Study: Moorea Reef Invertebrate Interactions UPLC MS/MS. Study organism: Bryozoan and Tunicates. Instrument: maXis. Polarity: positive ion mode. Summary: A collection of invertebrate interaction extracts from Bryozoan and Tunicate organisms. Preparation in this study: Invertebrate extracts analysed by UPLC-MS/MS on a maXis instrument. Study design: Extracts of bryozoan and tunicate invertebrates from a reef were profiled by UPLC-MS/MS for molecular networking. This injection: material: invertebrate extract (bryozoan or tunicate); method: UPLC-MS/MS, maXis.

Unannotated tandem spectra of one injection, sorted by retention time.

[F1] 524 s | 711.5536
121.1019: 44
184.0718: 55
293.2862: 56
325.2702: 82
339.2873: 100
556.5025: 74
558.4790: 42
558.5215: 58
559.5333: 40
560.5265: 37
574.5217: 54
652.4352: 53
654.4847: 34
709.4904: 33

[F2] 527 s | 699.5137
184.0721: 21
226.9495: 44
259.2212: 34
325.2756: 45
362.9270: 46
368.3932: 21
388.2007: 41
390.2054: 25
541.5308: 25
542.4255: 23
544.4754: 100
558.5134: 32
559.5198: 28
697.4601: 25

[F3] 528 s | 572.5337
155.9282: 9
209.1221: 9
227.1310: 11
261.1654: 10
274.1873: 9
283.2624: 100
283.3191: 9
284.2631: 31
285.2765: 8
286.2847: 9
291.1936: 9
489.8104: 9
521.4398: 9
572.5350: 20

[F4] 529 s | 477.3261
111.0778: 51
139.1141: 72
153.0660: 52
155.0055: 52
163.0689: 60
171.0635: 100
181.0835: 61
186.0933: 52
265.1305: 72
300.8777: 50
365.1926: 94
366.1974: 87
416.4265: 66
423.2036: 56

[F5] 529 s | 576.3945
153.1416: 33
163.2036: 34
217.1210: 34
292.2601: 32
355.2728: 34
423.1095: 31
569.5681: 33
573.4910: 33
573.5315: 56
573.6005: 32
574.2723: 37
574.5176: 34
574.8826: 33
576.3901: 100

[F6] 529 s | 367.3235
103.0874: 57
138.0979: 39
191.1824: 45
219.8846: 37
231.9795: 46
309.1657: 46
323.2254: 42
341.1881: 31
341.2339: 71
342.2359: 33
359.2455: 100
360.2520: 37
361.2926: 31
365.1971: 43

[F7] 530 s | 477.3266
131.1021: 26
153.0517: 29
171.0623: 56
189.0679: 28
209.7782: 43
253.0775: 30
280.9136: 30
301.1417: 25
305.1709: 27
354.2239: 33
365.1911: 100
366.2015: 31
474.4120: 25
475.3659: 29

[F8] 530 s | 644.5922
129.0673: 56
205.1944: 63
218.1509: 72
280.1567: 79
295.0413: 63
300.2855: 91
308.1454: 62
320.1555: 69
341.2312: 59
359.2466: 100
401.2695: 68
507.4684: 57
516.5142: 64
539.5246: 67

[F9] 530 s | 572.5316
80.0098: 15
111.1135: 23
135.0045: 14
136.1230: 15
283.2641: 100
284.2648: 40
297.1701: 14
303.2975: 14
311.2972: 30
312.2910: 16
353.2475: 15
552.4022: 16
555.3699: 15
572.5241: 31

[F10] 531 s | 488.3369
144.0867: 28
169.1028: 19
184.1559: 21
201.9227: 18
207.0965: 20
231.1202: 20
238.1611: 23
322.2607: 18
340.7771: 23
353.2217: 20
358.2410: 20
403.2566: 22
485.4931: 20
488.3324: 100

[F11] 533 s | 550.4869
142.9382: 29
223.1441: 26
239.1810: 27
246.2239: 26
267.2180: 34
268.2224: 80
268.2628: 27
382.2901: 100
383.2979: 34
411.3957: 30
490.4272: 27
505.4507: 30
506.4577: 38
547.4659: 27

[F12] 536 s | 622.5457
95.0864: 100
133.0586: 73
154.9608: 87
196.0725: 73
222.9594: 77
317.0452: 80
355.2748: 83
369.3400: 90
510.2338: 75
528.8591: 82
533.2501: 80
568.5380: 80
619.3369: 78
619.4078: 75

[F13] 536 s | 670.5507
158.9727: 11
179.1614: 12
272.1652: 11
318.1972: 12
369.0533: 13
370.2709: 15
514.4566: 14
516.4715: 20
534.4803: 13
534.5248: 12
546.5226: 15
612.4240: 19
668.5613: 14
670.5416: 100

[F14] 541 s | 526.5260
54.9696: 8
162.9518: 9
165.1630: 8
242.2442: 13
256.2630: 36
270.2752: 22
283.2621: 100
284.2644: 24
289.3019: 9
297.2788: 38
297.3374: 8
298.2771: 13
298.3054: 15
311.2927: 27

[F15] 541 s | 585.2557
107.0831: 72
161.0253: 100
161.1314: 75
226.9491: 82
274.2491: 69
301.2980: 80
377.1629: 80
395.2947: 80
422.2907: 70
445.3467: 79
471.2839: 77
486.1622: 75
522.3970: 74
582.5355: 69

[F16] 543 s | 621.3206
193.0372: 15
213.1596: 29
215.1401: 17
223.0556: 29
271.2057: 23
279.1164: 30
280.1166: 19
335.1760: 43
399.8355: 15
453.1212: 49
509.1839: 100
510.1864: 39
565.2409: 31
619.4432: 16

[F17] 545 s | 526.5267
242.2456: 13
256.2635: 34
257.2627: 9
270.2780: 27
271.2837: 12
272.2867: 9
274.2708: 13
283.2610: 100
284.2668: 21
297.2777: 25
311.2902: 24
312.2914: 9
325.3004: 9
526.5191: 57

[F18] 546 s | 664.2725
169.0458: 13
283.2387: 16
363.1818: 15
509.3015: 19
523.5302: 17
528.4703: 33
565.2498: 23
569.4641: 13
595.8002: 16
621.3076: 38
643.2822: 15
661.3854: 14
662.4925: 100
662.5568: 14

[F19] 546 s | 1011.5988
318.9255: 32
389.2609: 31
391.1743: 32
391.2832: 100
413.2589: 34
504.8912: 31
643.2883: 55
644.2910: 56
671.6572: 36
674.3196: 30
738.4803: 29
759.7643: 44
761.7327: 33
872.6545: 29

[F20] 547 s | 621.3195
104.1098: 45
121.1004: 44
133.0864: 39
135.0693: 40
213.1602: 51
242.1957: 36
279.1164: 63
335.1826: 53
358.3577: 38
503.5962: 40
509.1879: 100
510.1743: 47
565.2925: 40
618.5125: 43

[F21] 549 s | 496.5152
158.9659: 61
184.0721: 23
212.2355: 100
213.2466: 25
221.9334: 22
226.9527: 38
230.2470: 36
240.2697: 44
241.2718: 21
259.3012: 21
283.2629: 54
284.2706: 26
295.2533: 20
311.2936: 53

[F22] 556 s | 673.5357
111.1133: 17
262.2504: 31
264.9197: 23
270.0103: 16
286.9895: 17
334.9488: 20
344.3160: 27
516.4731: 42
517.4923: 34
518.4889: 24
534.4860: 100
535.4826: 40
670.3677: 17
671.4686: 17

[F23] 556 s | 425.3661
158.9676: 73
171.0061: 69
179.0921: 93
200.9229: 62
220.8439: 78
222.9474: 69
223.9018: 62
237.1147: 100
241.9228: 65
249.1845: 64
290.2265: 69
342.8281: 64
395.3109: 69
417.7542: 67

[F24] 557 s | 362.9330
158.9637: 100
169.1775: 36
226.9533: 82
227.9562: 27
237.1579: 16
277.1757: 11
278.2530: 32
300.8948: 13
304.1675: 27
361.1942: 38
361.2637: 89

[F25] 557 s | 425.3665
121.1027: 83
131.0793: 66
151.1470: 83
213.1563: 70
240.0365: 66
254.2431: 74
311.3026: 100
342.8506: 85
360.8578: 100
367.1532: 47
387.2187: 60
409.4585: 53
422.7542: 55
423.2198: 98

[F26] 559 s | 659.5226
95.0847: 28
212.2353: 37
262.2494: 39
263.2577: 45
264.2625: 33
356.3423: 28
378.2348: 24
500.4774: 43
502.4904: 28
518.4897: 100
520.5105: 29
522.5759: 24
523.5328: 27
657.4976: 24

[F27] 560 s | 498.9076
90.9853: 27
139.0978: 25
158.9633: 87
181.0034: 24
226.9463: 100
227.9520: 32
254.2783: 23
256.2580: 31
312.2968: 27
360.3446: 25
430.8858: 25
464.4701: 23
496.2780: 29
497.3444: 23

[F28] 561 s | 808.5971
73.9744: 7
97.0222: 8
124.9965: 13
175.0432: 10
184.0730: 100
185.0769: 11
207.9948: 14
226.9751: 8
309.2392: 9
403.2921: 8
502.8952: 9
696.9946: 7
806.5068: 17
806.5518: 21

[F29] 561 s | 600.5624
298.1790: 17
311.2938: 17
312.3142: 14
320.0701: 10
343.2449: 11
430.9228: 13
437.8538: 10
475.3960: 11
496.4929: 11
596.1932: 10
596.8976: 12
597.5975: 13
598.4906: 17
600.5554: 100

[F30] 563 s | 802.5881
139.0204: 20
163.1452: 21
164.0076: 28
184.0731: 100
226.9480: 27
263.1340: 25
367.3176: 55
367.3517: 24
368.3187: 22
376.1256: 21
489.2427: 19
741.4863: 29
759.5361: 33
800.5590: 25

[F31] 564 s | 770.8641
140.0520: 15
176.1927: 13
184.0749: 100
226.9528: 56
227.9654: 14
231.1537: 13
362.9268: 39
405.3038: 24
430.9157: 17
444.0359: 16
580.3572: 14
612.5824: 13
767.6277: 18
768.6290: 18

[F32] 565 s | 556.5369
56.0470: 7
135.0000: 6
158.9654: 13
213.8047: 7
242.2455: 6
256.2609: 10
283.2607: 64
284.2636: 10
285.2689: 11
311.2520: 6
311.2932: 100
312.2978: 45
494.5089: 7
556.5334: 26

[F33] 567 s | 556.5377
158.9653: 4
216.9248: 4
226.9528: 4
230.9265: 4
281.2438: 3
283.2616: 79
284.2672: 17
290.2608: 7
300.2950: 4
304.9973: 4
311.2940: 100
312.2960: 29
313.2978: 10
554.5458: 4

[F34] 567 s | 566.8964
158.9670: 25
163.1477: 11
184.0681: 11
226.9498: 100
256.2611: 19
257.2707: 14
258.2709: 11
278.1569: 11
284.3025: 12
302.2974: 12
520.8357: 11
532.8651: 11
564.3494: 11
565.3940: 11

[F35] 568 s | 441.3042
109.1017: 19
171.0013: 17
187.2184: 22
189.0224: 20
191.1386: 15
198.0972: 15
228.7406: 20
303.1524: 15
315.1581: 29
316.1555: 15
376.2145: 17
404.2997: 15
422.4352: 23
441.2984: 100

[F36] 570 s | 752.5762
177.1636: 62
184.0708: 56
229.1912: 30
255.2106: 100
272.2330: 57
273.2202: 71
290.2487: 33
342.2987: 27
365.2992: 33
554.4932: 57
572.5054: 71
572.5464: 27
573.5065: 35
750.5503: 45

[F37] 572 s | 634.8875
96.0861: 7
158.9632: 27
181.9894: 6
226.9511: 100
311.2925: 7
356.7028: 7
362.9249: 18
434.4437: 8
439.3368: 7
556.5286: 7
565.4226: 7
604.3361: 9
631.4601: 10
631.5126: 9

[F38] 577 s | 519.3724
147.0431: 18
164.1097: 17
194.0951: 22
287.1083: 18
296.1155: 16
386.1870: 17
403.3087: 16
407.2357: 100
407.8390: 16
408.2430: 32
413.9753: 18
419.3669: 16
447.3066: 20
517.5439: 18

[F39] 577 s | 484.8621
123.1093: 47
216.9215: 100
256.2710: 58
303.1180: 41
309.1732: 40
315.1472: 35
353.1771: 44
356.1400: 38
371.1742: 40
429.2652: 37
441.2970: 51
443.3049: 36
466.3635: 39
482.3214: 44

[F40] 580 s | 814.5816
104.1057: 28
121.0695: 31
157.1001: 27
184.0753: 100
185.0773: 42
226.9478: 31
293.1415: 29
394.2960: 31
635.0813: 28
712.8473: 28
755.4954: 40
757.5498: 28
777.7571: 28
814.5707: 70

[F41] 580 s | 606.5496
184.1638: 21
197.1381: 22
200.9478: 21
226.9479: 56
251.1322: 22
263.1265: 23
286.2593: 24
338.3030: 20
400.2981: 22
420.2670: 25
492.3535: 25
537.3787: 21
604.7811: 28
606.5413: 100

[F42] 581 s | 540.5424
256.2630: 66
257.2660: 18
274.2715: 10
283.1349: 4
283.2632: 28
284.2917: 34
285.3000: 8
302.2954: 6
311.2939: 58
312.2955: 10
394.9677: 4
538.3843: 4
538.5947: 4
540.5347: 100

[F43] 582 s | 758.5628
118.0492: 18
184.0726: 54
201.0137: 20
226.9500: 21
294.9495: 21
352.8992: 26
365.3035: 29
435.8838: 21
454.2488: 18
599.5582: 28
601.5721: 19
748.5449: 21
756.5519: 22
758.5548: 100

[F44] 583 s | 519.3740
95.0828: 68
126.9499: 62
137.1275: 58
180.1109: 54
232.2374: 55
240.1418: 72
262.2468: 54
408.2447: 65
467.3474: 61
474.9110: 58
479.3642: 80
517.2023: 57
517.4615: 100
517.5416: 62

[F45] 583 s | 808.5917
157.0992: 48
184.0739: 100
185.0740: 16
226.9507: 20
362.9309: 21
403.2803: 21
430.9058: 23
432.9364: 15
717.4910: 20
741.4938: 64
742.4894: 18
805.7621: 15
806.5708: 19
806.6770: 16

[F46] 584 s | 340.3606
80.9145: 13
93.0861: 15
102.0900: 29
111.0780: 13
119.0909: 11
122.0962: 12
135.0000: 11
136.1278: 12
144.1416: 11
177.1707: 13
200.2052: 12
242.2484: 10
264.1473: 11
340.3576: 100

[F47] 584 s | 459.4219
127.0351: 16
174.1813: 13
203.1286: 11
319.0643: 14
339.3321: 14
366.3121: 13
395.2765: 16
408.3491: 19
416.2080: 14
419.2324: 12
442.3356: 16
457.3571: 15
457.3997: 16
459.4164: 100

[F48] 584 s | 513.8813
99.0764: 34
158.9655: 57
226.9521: 100
233.1172: 40
239.2364: 29
243.9458: 41
288.2687: 29
297.0021: 31
382.8133: 29
388.3709: 35
480.3401: 30
511.3981: 31
511.5566: 34
512.3106: 30

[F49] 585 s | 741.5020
89.9845: 11
115.8424: 11
158.9605: 9
164.0080: 9
184.0704: 23
282.9244: 10
363.2907: 15
491.3795: 10
535.7943: 9
685.4390: 16
695.4987: 10
738.5294: 15
738.6250: 10
741.4924: 100

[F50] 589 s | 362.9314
109.1038: 38
135.1133: 33
140.0472: 38
157.1053: 30
158.9645: 100
194.7967: 29
206.0874: 28
226.9454: 45
276.2697: 26
284.0630: 32
307.1411: 28
357.9664: 38
361.1949: 30
361.2365: 29

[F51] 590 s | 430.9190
125.8386: 19
158.9633: 100
159.0758: 11
219.1010: 14
226.9563: 27
243.7551: 15
249.1475: 16
297.2767: 14
299.1899: 12
342.1921: 12
371.2928: 12
373.2705: 16
376.2531: 12
389.1786: 16

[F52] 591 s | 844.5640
127.1068: 10
184.0761: 10
226.9453: 13
362.9167: 11
559.3789: 11
579.3796: 11
647.5175: 13
774.5419: 12
776.5649: 100
777.5674: 56
777.6426: 13
778.5651: 30
798.5392: 10
799.5859: 10

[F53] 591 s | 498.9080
91.0536: 12
147.8811: 16
157.1227: 10
158.9629: 64
226.9520: 100
239.1595: 12
241.2711: 10
298.9216: 13
335.8749: 14
482.2425: 11
496.3259: 22
496.8436: 13
497.3358: 14
497.4023: 10

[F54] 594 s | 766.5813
158.9632: 16
184.0697: 53
204.1840: 15
217.8218: 16
226.9502: 29
325.2000: 17
361.2923: 15
362.9241: 16
389.3012: 100
405.3077: 17
451.2430: 18
612.5725: 26
706.5275: 17
764.5707: 20

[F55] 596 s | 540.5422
200.9456: 19
240.2677: 22
256.2610: 64
257.2688: 33
274.2760: 21
283.2575: 36
284.2920: 21
311.2953: 52
312.2947: 37
340.8280: 17
404.3191: 18
506.5297: 25
523.5138: 17
540.5347: 100

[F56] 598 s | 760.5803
121.0982: 22
182.0055: 24
184.0729: 99
226.9498: 31
251.1796: 25
339.2879: 23
341.1846: 29
352.9151: 36
385.2941: 24
412.9234: 22
420.8790: 31
454.3502: 25
756.5321: 24
760.5742: 100

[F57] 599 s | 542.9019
135.0000: 14
213.0579: 12
242.9206: 13
256.2591: 17
270.9816: 11
288.9275: 12
298.2858: 14
311.2902: 18
439.3056: 14
475.7130: 21
482.4608: 14
507.5466: 11
540.5342: 100
540.8689: 12

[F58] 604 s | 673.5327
205.0579: 40
231.1324: 37
264.9302: 36
283.1586: 39
352.1163: 33
370.3622: 37
433.3006: 36
501.5031: 39
503.4848: 36
518.4891: 100
561.3914: 35
669.5820: 39
671.3754: 41
671.5248: 35

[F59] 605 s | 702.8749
162.0290: 8
226.9496: 100
227.9534: 19
228.9510: 7
293.2568: 9
294.9380: 20
362.9285: 21
421.2086: 7
427.3621: 8
430.9179: 13
532.4556: 8
672.4188: 8
699.5098: 11
700.6427: 20

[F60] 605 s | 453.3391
187.0361: 100
188.0367: 31
189.0075: 16
189.0495: 15
193.0816: 15
205.0389: 16
215.1265: 13
236.7902: 14
249.1060: 15
253.1309: 14
326.3306: 14
337.3008: 14
393.2651: 16
451.2216: 16
